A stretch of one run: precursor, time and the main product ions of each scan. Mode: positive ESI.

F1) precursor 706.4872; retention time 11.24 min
[117.0956  72, 157.1271  49, 175.1375  55, 186.1290  65, 233.1765  52, 313.2010  43, 351.2325  44, 380.2502  89, 389.2545  93, 409.2698  109, 438.2921  107, 438.7917  68, 447.2967  144, 467.3139  70, 467.8130  49, 496.3321  77, 496.8344  38, 505.3398  95, 525.3538  77, 554.3770  51, 563.3833  65, 583.3994  37, 621.4189  83, 622.4288  46, 679.4642  107, 680.4668  38, 686.8056  806, 687.1423  861, 687.4751  488, 687.8086  162, 688.1445  79, 702.8163  96, 703.1539  57, 703.2275  47, 703.4806  52, 706.4896  999]

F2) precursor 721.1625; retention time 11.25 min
[99.0846  31, 117.0967  50, 157.1271  26, 175.1377  32, 373.2437  26, 375.2391  34, 380.2497  38, 389.2534  44, 402.2629  51, 409.2694  50, 431.2812  47, 431.7858  26, 433.2783  34, 438.2938  43, 447.2967  46, 460.3041  55, 460.8053  27, 467.3128  52, 467.8155  30, 489.3244  38, 491.3220  30, 496.3334  44, 496.8375  25, 505.3359  37, 518.3464  48, 525.3557  25, 547.3677  29, 549.3616  34, 563.3760  45, 607.4056  33, 621.4202  42, 665.4502  38, 679.4636  55, 701.4835  35, 701.8180  31, 721.1642  999]

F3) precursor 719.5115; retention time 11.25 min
[99.0851  542, 115.0792  429, 117.0951  824, 157.1269  615, 175.1366  694, 233.1781  522, 373.2417  512, 375.2375  588, 380.2504  615, 389.2531  788, 402.2608  648, 409.2720  592, 431.2823  777, 433.2818  827, 438.2913  867, 438.7908  447, 447.2952  999, 460.3038  784, 467.3129  866, 467.8153  453, 489.3245  729, 491.3200  686, 496.3298  750, 505.3354  963, 518.3489  611, 525.3546  497, 547.3599  508, 549.3610  664, 563.3776  787, 607.4043  857, 621.4194  874, 665.4450  805, 679.4634  717, 716.1585  777, 716.4920  803, 716.8267  606]

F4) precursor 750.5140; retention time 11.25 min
[117.0956  47, 157.1264  27, 165.1062  21, 175.1376  37, 371.2430  22, 380.2499  28, 388.2472  31, 389.2557  27, 405.2496  32, 409.2704  39, 417.2705  31, 438.2884  37, 446.2891  38, 447.2957  35, 463.2874  30, 467.3110  41, 467.8154  22, 475.3092  36, 475.8125  26, 496.3305  36, 504.3322  32, 504.8354  27, 505.3350  46, 525.3513  24, 533.3517  37, 533.8563  22, 554.3746  25, 562.3728  37, 563.3776  34, 579.3746  24, 621.4208  37, 679.4658  43, 687.4771  21, 695.4565  22, 737.5083  31, 750.5154  999]

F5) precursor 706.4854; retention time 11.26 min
[117.0956  56, 157.1239  33, 175.1379  39, 186.1284  42, 233.1770  32, 313.2000  30, 371.2457  35, 380.2491  72, 389.2558  67, 409.2700  78, 409.7735  39, 438.2916  98, 438.7914  47, 447.2939  106, 467.3135  79, 467.8118  50, 496.3338  85, 496.8315  46, 505.3389  79, 525.3542  69, 525.8586  36, 554.3771  46, 563.3789  67, 564.3785  31, 583.3953  30, 621.4193  65, 622.4265  31, 679.4642  85, 680.4642  34, 686.8078  363, 687.1404  401, 687.4734  223, 687.8109  91, 702.8203  41, 703.4812  31, 706.4880  999]

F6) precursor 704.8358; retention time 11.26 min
[87.0496  47, 117.0956  99, 157.1080  38, 175.1367  77, 186.1280  44, 226.9549  48, 233.1794  53, 371.2431  43, 380.2528  58, 389.2523  108, 409.2689  117, 409.7725  47, 438.2921  118, 438.7923  69, 447.2971  134, 467.3120  108, 467.8147  65, 496.3357  116, 496.8352  54, 505.3351  109, 525.3554  74, 525.8545  40, 554.3788  50, 563.3809  104, 621.4209  83, 679.4646  97, 680.4682  51, 686.8063  357, 687.1408  295, 687.4742  131, 701.4819  583, 701.8164  999, 702.1505  612, 702.4843  313, 702.8184  133, 703.2286  47]

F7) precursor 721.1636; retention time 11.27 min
[99.0858  26, 117.0961  50, 175.1373  32, 373.2418  29, 375.2385  33, 380.2496  30, 389.2525  38, 402.2645  41, 409.2701  37, 409.7730  23, 431.2829  55, 433.2792  42, 438.2903  59, 447.2954  47, 460.3037  49, 460.8056  25, 467.3116  44, 467.8132  25, 489.3240  50, 489.8272  28, 491.3220  37, 496.3317  38, 496.8347  23, 505.3387  44, 518.3449  34, 518.8475  23, 525.3552  35, 547.3701  28, 549.3636  34, 563.3781  40, 576.3870  28, 607.4034  30, 621.4227  47, 665.4457  40, 679.4601  45, 721.1637  999]

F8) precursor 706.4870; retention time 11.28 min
[115.0807  25, 117.0958  56, 157.1257  26, 175.1377  37, 186.1283  52, 313.2028  31, 331.2103  31, 351.2278  36, 371.2453  36, 380.2498  65, 389.2552  70, 409.2711  84, 409.7736  37, 438.2905  104, 438.7931  36, 447.2954  74, 448.2992  25, 467.3123  91, 467.8128  44, 496.3321  75, 496.8351  42, 505.3356  77, 525.3530  56, 525.8553  36, 554.3724  36, 554.8774  31, 563.3777  68, 583.3952  33, 621.4225  65, 679.4628  88, 680.4661  36, 686.8060  188, 687.1401  215, 687.4755  124, 687.8130  53, 706.4879  999]

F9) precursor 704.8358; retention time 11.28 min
[115.0808  74, 117.0955  217, 157.1277  129, 175.1366  156, 186.1292  100, 233.1780  114, 313.2030  86, 331.2121  75, 380.2488  165, 389.2562  233, 409.2691  222, 409.7704  89, 438.2905  264, 438.7928  111, 447.2949  249, 467.3126  223, 467.8128  83, 496.3322  188, 496.8344  102, 505.3369  225, 506.3420  81, 525.3544  137, 525.8547  74, 554.3716  110, 563.3777  200, 621.4203  180, 679.4609  241, 680.4632  101, 686.8073  410, 687.1404  371, 687.4749  185, 701.4819  683, 701.8177  999, 702.1489  697, 702.4844  405, 702.8188  130]

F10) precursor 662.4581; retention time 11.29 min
[87.0497  494, 89.0654  419, 99.0853  999, 117.0978  611, 133.0908  494, 175.1365  430, 226.9542  411, 389.2470  509, 396.2416  405, 424.2778  502, 431.2816  555, 432.2737  615, 439.2785  442, 447.2960  780, 467.3135  455, 489.3173  530, 490.3125  538, 496.3331  480, 505.3312  425, 511.3433  453, 519.3369  544, 525.3584  434, 541.3478  496, 549.3653  402, 555.3694  394, 562.3803  461, 563.3697  430, 577.3709  436, 598.3971  409, 613.4116  411, 659.9373  905, 660.1918  853, 660.4428  505, 660.7043  646]

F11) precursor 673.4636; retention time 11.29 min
[81.0374  350, 87.0497  407, 99.0861  320, 108.0912  722, 115.0798  738, 117.0964  765, 133.0917  472, 157.1103  410, 157.1275  794, 175.1385  995, 177.1132  320, 233.1786  602, 371.2412  358, 389.2511  434, 403.2523  339, 409.2760  378, 433.2786  380, 438.2889  713, 447.2955  738, 460.3014  391, 467.3108  345, 496.3328  469, 496.8358  314, 504.3307  441, 505.3386  709, 547.3651  360, 563.3775  999, 621.4263  691, 652.9420  685, 653.4441  383, 665.4429  492, 669.9345  579, 670.4433  668, 670.7009  531, 670.9561  799, 671.4531  430]

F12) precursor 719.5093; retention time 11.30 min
[99.0850  368, 117.0955  999, 157.1258  382, 175.1363  469, 233.1780  355, 313.2007  289, 373.2402  431, 375.2358  426, 380.2477  506, 389.2510  480, 402.2612  553, 409.2693  689, 409.7705  352, 431.2792  751, 431.7817  368, 433.2784  641, 438.2893  696, 447.2950  745, 460.3015  637, 460.8062  365, 467.3100  545, 489.3223  829, 491.3219  510, 496.3311  524, 505.3368  709, 518.3461  672, 518.8448  301, 525.3536  386, 547.3632  356, 549.3605  501, 563.3752  677, 576.3860  302, 607.4031  491, 621.4155  538, 665.4455  557, 679.4609  596]

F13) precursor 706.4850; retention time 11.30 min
[99.0858  24, 117.0954  43, 157.1257  26, 175.1356  36, 186.1284  32, 313.2013  30, 331.2105  25, 351.2285  32, 371.2432  26, 380.2471  59, 380.7495  25, 389.2527  66, 409.2690  80, 409.7718  37, 438.2893  91, 438.7914  44, 447.2936  86, 467.3112  83, 467.8128  38, 496.3323  61, 496.8329  38, 505.3350  67, 506.3401  22, 525.3511  51, 525.8543  34, 554.3713  36, 563.3776  62, 583.3909  22, 621.4189  76, 622.4249  23, 679.4600  77, 680.4603  26, 686.8043  73, 687.1384  74, 687.4720  47, 706.4857  999]

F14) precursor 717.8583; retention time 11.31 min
[117.0953  990, 157.1257  432, 175.1375  653, 186.1284  490, 233.1779  488, 373.2393  558, 375.2386  603, 380.2477  623, 389.2538  622, 402.2615  858, 402.7616  412, 409.2700  973, 431.2817  999, 431.7829  459, 433.2797  785, 438.2906  926, 438.7929  431, 447.2938  894, 460.3031  959, 460.8032  477, 467.3105  757, 467.8114  433, 489.3234  997, 489.8254  420, 491.3229  760, 496.3323  813, 505.3370  899, 518.3454  783, 525.3519  579, 547.3655  576, 549.3623  667, 563.3779  656, 607.4045  538, 621.4161  653, 665.4446  750, 679.4609  884]

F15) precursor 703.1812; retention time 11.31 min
[117.0958  492, 175.1370  384, 186.1273  291, 233.1780  277, 313.2000  309, 331.2115  192, 351.2291  285, 371.2446  223, 380.2481  460, 380.7528  200, 389.2526  631, 409.2690  752, 409.7708  344, 429.2844  191, 438.2891  976, 438.7935  335, 447.2948  869, 448.2996  190, 467.3110  749, 467.8131  317, 496.3313  704, 496.8340  342, 505.3339  651, 525.3527  458, 525.8514  220, 554.3721  394, 554.8758  198, 563.3756  565, 583.3969  241, 621.4191  593, 622.4202  218, 679.4619  803, 680.4672  246, 700.2164  208, 700.4698  195, 701.4800  999]

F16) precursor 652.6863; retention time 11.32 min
[133.0893  44, 177.1134  33, 367.2224  27, 381.2417  29, 396.2402  28, 403.2489  38, 405.2472  29, 410.2615  35, 417.2661  31, 417.7629  27, 424.2733  40, 425.2708  39, 431.2794  29, 432.2739  32, 446.2920  32, 453.2975  42, 454.2854  32, 461.2900  31, 468.2994  34, 475.3034  28, 482.3143  38, 496.3368  30, 497.3239  34, 504.3315  32, 511.3351  39, 519.3361  27, 526.3412  39, 533.3510  31, 540.3599  29, 541.3495  32, 547.3655  37, 548.3531  28, 562.3699  31, 649.4353  51, 649.6862  44, 652.6866  999]

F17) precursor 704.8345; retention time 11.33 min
[117.0959  697, 157.1083  243, 175.1367  540, 186.1282  269, 233.1794  258, 313.2030  324, 331.2115  284, 351.2281  309, 371.2447  246, 380.2487  597, 389.2534  772, 409.2690  779, 409.7713  341, 438.2913  935, 438.7930  401, 447.2949  928, 448.2988  266, 467.3111  790, 467.8132  455, 496.3319  729, 496.8347  370, 505.3365  867, 525.3550  547, 525.8552  298, 554.3743  391, 563.3774  727, 621.4203  818, 622.4227  240, 679.4629  999, 680.4650  311, 686.8057  369, 687.1384  317, 701.4812  465, 701.8169  660, 702.1508  476, 702.4840  289]

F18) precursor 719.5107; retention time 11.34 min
[99.0859  364, 117.0956  999, 157.1265  489, 175.1372  670, 233.1791  509, 313.2014  399, 373.2422  558, 375.2375  490, 380.2492  519, 389.2532  621, 402.2602  717, 409.2698  651, 431.2814  849, 433.2801  741, 438.2902  737, 447.2957  859, 460.3032  805, 460.8054  401, 467.3116  699, 467.8152  379, 489.3253  891, 491.3216  599, 496.3337  666, 505.3376  798, 518.3467  562, 518.8466  390, 525.3522  422, 547.3626  456, 549.3613  530, 563.3792  652, 607.4025  536, 621.4203  700, 665.4454  739, 679.4618  805]

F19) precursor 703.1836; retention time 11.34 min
[99.0860  230, 117.0960  502, 157.1075  250, 175.1366  488, 186.1284  335, 233.1779  288, 313.2015  366, 351.2279  338, 371.2419  273, 380.2490  610, 389.2534  686, 409.2702  883, 409.7713  299, 438.2910  990, 438.7924  435, 447.2958  999, 448.2988  253, 467.3120  941, 467.8141  431, 496.3317  826, 496.8334  423, 505.3366  838, 525.3538  652, 525.8530  325, 554.3728  475, 554.8761  227, 563.3777  703, 564.3785  226, 583.3970  324, 621.4211  749, 622.4229  259, 679.4614  902, 680.4660  304, 699.9674  238, 700.2200  328, 701.4825  563]

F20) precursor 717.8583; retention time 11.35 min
[115.0798  414, 117.0956  881, 157.1271  479, 175.1375  606, 186.1281  412, 233.1782  518, 373.2409  583, 375.2375  563, 380.2486  539, 389.2542  792, 402.2629  795, 409.2704  707, 431.2812  896, 431.7849  453, 433.2794  795, 438.2914  858, 438.7908  440, 447.2942  798, 460.3055  999, 467.3130  910, 467.8140  454, 489.3237  958, 489.8261  489, 491.3210  660, 496.3321  808, 505.3362  865, 518.3464  705, 525.3539  512, 547.3671  689, 549.3621  670, 554.3752  434, 563.3815  587, 607.4048  592, 621.4197  705, 665.4439  684, 679.4624  837]

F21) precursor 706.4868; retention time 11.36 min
[117.0955  41, 157.1076  20, 175.1363  32, 186.1285  24, 233.1785  21, 313.2005  22, 331.2124  19, 351.2274  28, 371.2448  18, 380.2488  51, 380.7499  18, 389.2531  54, 409.2695  70, 409.7714  29, 438.2903  72, 438.7913  37, 447.2947  76, 448.2990  18, 467.3109  70, 467.8117  37, 496.3317  62, 496.8335  37, 505.3363  59, 506.3398  18, 525.3534  48, 525.8538  29, 554.3709  32, 554.8738  23, 563.3775  53, 583.3970  27, 621.4184  56, 622.4221  21, 679.4617  73, 680.4637  26, 687.1362  19, 706.4862  999]

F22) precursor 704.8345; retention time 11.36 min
[117.0958  539, 157.1081  205, 157.1267  224, 175.1368  475, 186.1287  315, 233.1770  291, 313.2009  253, 331.2118  210, 351.2279  276, 371.2420  243, 380.2481  482, 389.2535  632, 409.2686  624, 409.7707  303, 438.2902  829, 438.7926  378, 447.2946  999, 467.3102  741, 467.8124  368, 496.3317  681, 496.8334  377, 505.3358  879, 506.3391  191, 525.3516  522, 525.8531  297, 554.3742  354, 563.3775  679, 564.3795  215, 583.3945  299, 621.4181  763, 622.4220  227, 679.4615  893, 680.4645  305, 701.4797  201, 701.8118  275, 702.1483  191]

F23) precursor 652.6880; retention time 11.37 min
[87.0486  36, 99.0852  33, 117.0964  45, 133.0896  29, 226.9575  37, 393.2112  30, 409.2719  27, 417.2651  24, 419.2633  24, 432.2722  28, 439.2792  38, 449.2742  28, 460.3007  37, 461.3014  37, 467.3127  26, 468.2945  25, 475.3046  26, 489.3244  26, 496.3289  25, 497.3231  33, 504.3297  25, 505.3217  31, 511.3423  31, 518.3411  28, 525.3523  31, 526.3406  27, 533.3465  32, 541.3468  28, 547.3685  40, 562.3768  30, 577.3786  28, 585.3821  25, 598.4029  26, 649.1828  30, 649.4344  39, 652.6873  999]

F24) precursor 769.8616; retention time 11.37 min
[99.0849  20, 117.0963  37, 157.1269  25, 175.1378  30, 186.1286  26, 233.1771  21, 380.2484  30, 388.2449  24, 389.2556  25, 405.2499  22, 409.2680  28, 417.2661  25, 438.2905  38, 446.2869  40, 447.2941  37, 467.3116  35, 475.3081  45, 496.3325  31, 504.3330  34, 505.3344  24, 525.3535  25, 533.3481  30, 533.8472  22, 554.3734  20, 562.3740  31, 563.3793  29, 621.4221  25, 679.4585  27, 695.4567  22, 706.4851  26, 720.8228  30, 721.1608  41, 721.4938  36, 737.5045  33, 753.4960  23, 769.8600  999]

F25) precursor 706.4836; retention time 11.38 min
[117.0953  37, 157.1075  16, 175.1358  28, 186.1274  26, 233.1769  21, 313.2005  24, 331.2106  17, 351.2265  21, 371.2412  20, 380.2466  46, 380.7496  17, 389.2514  55, 409.2679  63, 409.7702  29, 438.2890  70, 438.7901  36, 447.2921  72, 448.2969  17, 467.3087  69, 467.8107  36, 496.3299  57, 496.8311  31, 505.3341  56, 506.3372  19, 525.3499  44, 525.8522  25, 554.3723  33, 554.8726  18, 563.3741  51, 564.3795  16, 583.3925  20, 621.4170  58, 622.4206  22, 679.4585  67, 680.4613  25, 706.4836  999]

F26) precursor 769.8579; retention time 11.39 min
[99.0843  23, 117.0950  43, 157.1257  24, 175.1356  23, 233.1773  26, 380.2466  24, 388.2447  27, 389.2532  27, 405.2440  26, 409.2672  32, 417.2654  28, 438.2876  35, 438.7913  23, 446.2849  48, 446.7859  23, 447.2927  35, 463.2867  24, 467.3077  37, 475.3081  38, 496.3307  28, 504.3288  41, 504.8283  24, 505.3345  32, 533.3483  36, 533.8502  24, 562.3644  26, 563.3743  22, 579.3687  23, 621.4152  31, 679.4579  29, 720.8255  28, 721.1567  29, 721.4947  30, 737.5018  29, 753.4997  21, 769.8579  999]

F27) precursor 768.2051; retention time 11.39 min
[99.0850  566, 115.0793  573, 117.0950  999, 157.1255  395, 175.1366  858, 186.1263  428, 388.2451  434, 389.2532  505, 405.2435  498, 409.2668  621, 417.2657  670, 438.2892  456, 446.2872  837, 447.2921  667, 463.2871  590, 467.3084  625, 475.3040  798, 496.3318  596, 504.3269  537, 504.8275  457, 505.3334  660, 525.3476  556, 533.3430  532, 562.3694  518, 563.3726  663, 591.3875  454, 621.4178  559, 637.4073  412, 679.4595  577, 695.4490  431, 720.8246  575, 721.1638  749, 737.5019  758, 753.4949  569, 765.1907  417, 765.5155  505]

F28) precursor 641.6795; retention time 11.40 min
[115.0808  30, 117.0942  37, 366.2366  29, 380.2429  35, 410.2652  25, 417.2645  45, 424.2694  41, 431.2798  27, 438.2900  26, 439.2775  25, 446.2870  32, 453.2885  25, 460.3086  26, 467.3099  28, 475.3083  32, 482.3076  41, 483.3087  25, 489.3184  40, 496.3313  50, 497.3191  26, 505.3333  28, 512.3411  25, 518.3403  38, 519.3304  30, 526.3463  33, 533.3496  32, 563.3712  32, 584.3868  30, 605.4048  25, 613.4146  30, 638.4309  26, 641.6793  999]

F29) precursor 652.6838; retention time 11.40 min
[99.0871  27, 117.0943  36, 133.0892  44, 157.1266  25, 175.1382  33, 351.2276  25, 366.2307  31, 395.2475  26, 409.2710  35, 424.2713  29, 431.2762  26, 437.2807  39, 438.2878  43, 447.2925  46, 460.3075  44, 467.3091  55, 489.3184  37, 496.3321  51, 505.3321  34, 518.3414  43, 525.3490  35, 533.3454  30, 547.3605  30, 554.3658  31, 554.8704  30, 563.3657  34, 614.3962  26, 621.4056  29, 625.3719  29, 643.4174  30, 649.4250  34, 652.6846  999]

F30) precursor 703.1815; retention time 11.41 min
[117.0954  563, 175.1364  387, 186.1281  309, 233.1787  250, 313.2005  293, 331.2117  253, 351.2274  355, 371.2417  297, 380.2484  542, 380.7502  241, 389.2520  704, 409.2691  764, 409.7708  338, 438.2897  886, 438.7913  404, 447.2947  999, 467.3106  939, 467.8120  469, 496.3321  832, 496.8334  440, 505.3358  799, 506.3405  221, 525.3514  685, 525.8545  310, 554.3730  456, 554.8737  264, 563.3779  767, 583.3934  289, 621.4182  826, 622.4222  248, 679.4604  938, 680.4635  328, 699.9678  246, 700.2158  390, 700.4701  313, 700.7217  233]

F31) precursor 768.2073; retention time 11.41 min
[99.0847  368, 117.0950  999, 157.1254  433, 175.1360  819, 186.1275  382, 233.1786  423, 380.2472  435, 388.2480  466, 389.2548  506, 405.2471  443, 409.2729  364, 417.2693  753, 438.2900  597, 446.2853  738, 447.2950  810, 460.2986  362, 463.2895  474, 467.3102  579, 475.3078  504, 504.3317  570, 504.8309  367, 505.3351  600, 521.3275  392, 533.3511  452, 554.3702  369, 562.3719  517, 563.3758  641, 591.3936  464, 621.4203  684, 649.4305  378, 679.4592  616, 695.4582  527, 720.8313  563, 737.5024  563, 753.4910  402, 765.1884  369]

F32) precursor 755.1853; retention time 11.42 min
[99.0849  27, 117.0949  51, 175.1369  47, 186.1269  27, 366.2318  30, 380.2474  31, 389.2530  33, 395.2552  37, 409.2702  38, 419.2617  30, 424.2733  46, 438.2898  56, 447.2955  45, 453.2966  52, 467.3098  52, 477.3036  30, 482.3150  53, 482.8154  28, 496.3315  34, 505.3344  28, 511.3330  36, 535.3437  33, 540.3583  56, 563.3737  33, 569.3822  27, 593.3900  29, 621.4201  35, 651.4315  33, 679.4614  33, 706.1494  102, 706.4847  103, 706.8203  86, 709.4723  32, 735.8405  34, 737.4991  38, 755.1837  999]

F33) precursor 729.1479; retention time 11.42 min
[706.1517  956, 706.4857  999, 706.8210  710, 707.1530  370, 707.4884  123, 707.8217  50, 725.4951  70, 725.8293  90, 726.1650  67, 727.4730  31]

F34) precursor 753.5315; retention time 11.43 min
[87.0498  275, 117.0953  675, 175.1358  381, 233.1771  255, 380.2483  335, 389.2515  353, 395.2588  256, 409.2714  374, 419.2629  352, 424.2753  476, 438.2902  429, 447.2928  404, 453.2970  516, 467.3102  308, 477.3043  345, 482.3165  464, 482.8143  312, 496.3277  360, 505.3358  360, 511.3369  324, 540.3561  353, 563.3774  285, 569.3781  255, 593.3895  251, 621.4164  311, 651.4338  339, 679.4594  355, 706.1503  984, 706.4846  999, 706.8204  434, 707.1582  383, 709.4701  323, 737.5021  499, 750.1783  502, 750.5123  859, 750.8480  296]

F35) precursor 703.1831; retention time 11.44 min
[117.0957  561, 175.1373  373, 186.1285  340, 233.1787  234, 313.2008  291, 331.2116  248, 351.2274  351, 371.2419  276, 380.2489  630, 380.7504  236, 389.2535  745, 409.2697  824, 409.7714  352, 438.2904  973, 438.7924  387, 447.2955  999, 467.3109  923, 467.8121  447, 496.3322  831, 496.8343  424, 505.3362  763, 525.3535  688, 525.8555  340, 554.3751  414, 554.8767  243, 563.3781  729, 583.3943  270, 612.4158  216, 621.4200  735, 622.4211  247, 679.4617  987, 680.4636  296, 699.9678  249, 700.2182  373, 700.4691  297, 700.7172  216]

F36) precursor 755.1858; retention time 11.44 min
[99.0857  27, 117.0956  45, 175.1374  29, 361.2233  26, 380.2494  27, 389.2530  34, 395.2516  32, 409.2691  33, 419.2659  29, 424.2736  46, 424.7755  23, 438.2912  48, 447.2968  47, 453.2987  45, 467.3114  33, 477.3020  26, 482.3166  43, 482.8208  35, 496.3335  38, 505.3372  32, 511.3358  46, 511.8404  31, 525.3530  28, 540.3572  34, 563.3791  31, 569.3809  30, 621.4198  34, 651.4297  31, 679.4617  36, 706.1535  75, 706.4861  79, 706.8195  66, 707.1562  32, 709.4741  31, 737.5017  41, 755.1854  999]

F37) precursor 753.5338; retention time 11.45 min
[115.0805  280, 117.0959  640, 157.1264  361, 175.1372  495, 233.1774  322, 361.2234  314, 380.2481  379, 389.2539  350, 395.2524  379, 409.2702  549, 419.2641  404, 424.2728  415, 438.2903  521, 447.2949  482, 453.2942  548, 467.3102  441, 477.3063  351, 482.3195  445, 496.3346  453, 505.3316  337, 511.3358  499, 525.3563  355, 540.3544  303, 569.3806  302, 593.3867  371, 621.4164  349, 651.4335  373, 679.4615  353, 706.1514  724, 706.4861  999, 706.8212  747, 707.1542  318, 709.4789  387, 737.5001  439, 750.1787  353, 750.5106  627]

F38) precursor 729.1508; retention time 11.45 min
[706.1522  999, 706.4859  970, 706.8210  774, 707.1572  366, 707.4905  131, 707.8174  35, 725.4962  142, 725.8335  167, 726.1685  137, 726.4966  52, 727.4775  36]

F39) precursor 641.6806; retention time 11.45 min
[133.0916  23, 175.1381  29, 197.1210  23, 313.2006  21, 349.1852  39, 351.2308  21, 371.2455  23, 402.7679  21, 409.2690  48, 410.2609  24, 424.2755  23, 431.2818  23, 432.2775  21, 438.2837  37, 438.7878  23, 446.2848  23, 447.2857  25, 460.3002  26, 461.2940  21, 467.3101  42, 468.3077  26, 496.3347  25, 496.8372  29, 497.3351  24, 525.3534  33, 541.3512  37, 548.3580  23, 554.3744  22, 563.3677  53, 621.4230  29, 639.3975  22, 641.6816  999]

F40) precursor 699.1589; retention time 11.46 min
[87.0499  290, 99.0861  266, 108.0913  199, 115.0805  295, 117.0959  736, 157.1093  227, 157.1258  297, 175.1372  587, 186.1284  316, 233.1779  323, 313.2030  269, 331.2123  255, 351.2278  252, 371.2426  251, 380.2494  483, 389.2522  770, 409.2697  687, 409.7714  236, 438.2903  778, 438.7914  191, 447.2940  999, 448.2984  197, 467.3114  739, 467.8138  274, 496.3333  578, 496.8340  306, 505.3359  859, 506.3419  240, 525.3533  396, 525.8551  237, 554.3748  302, 563.3780  719, 621.4186  757, 622.4235  254, 679.4616  822, 680.4624  248]

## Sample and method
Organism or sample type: Mus musculus
Mass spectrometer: impact
This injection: latitude and longitude as deposited: 32.84 N, 117.26 W; health: healthy; material: feces; extract: 50% methanol; time: day 90 post-infection; infection phase: post; method: LC-MS C18 positive ESI, maXis Impact; treatment: uninfected control
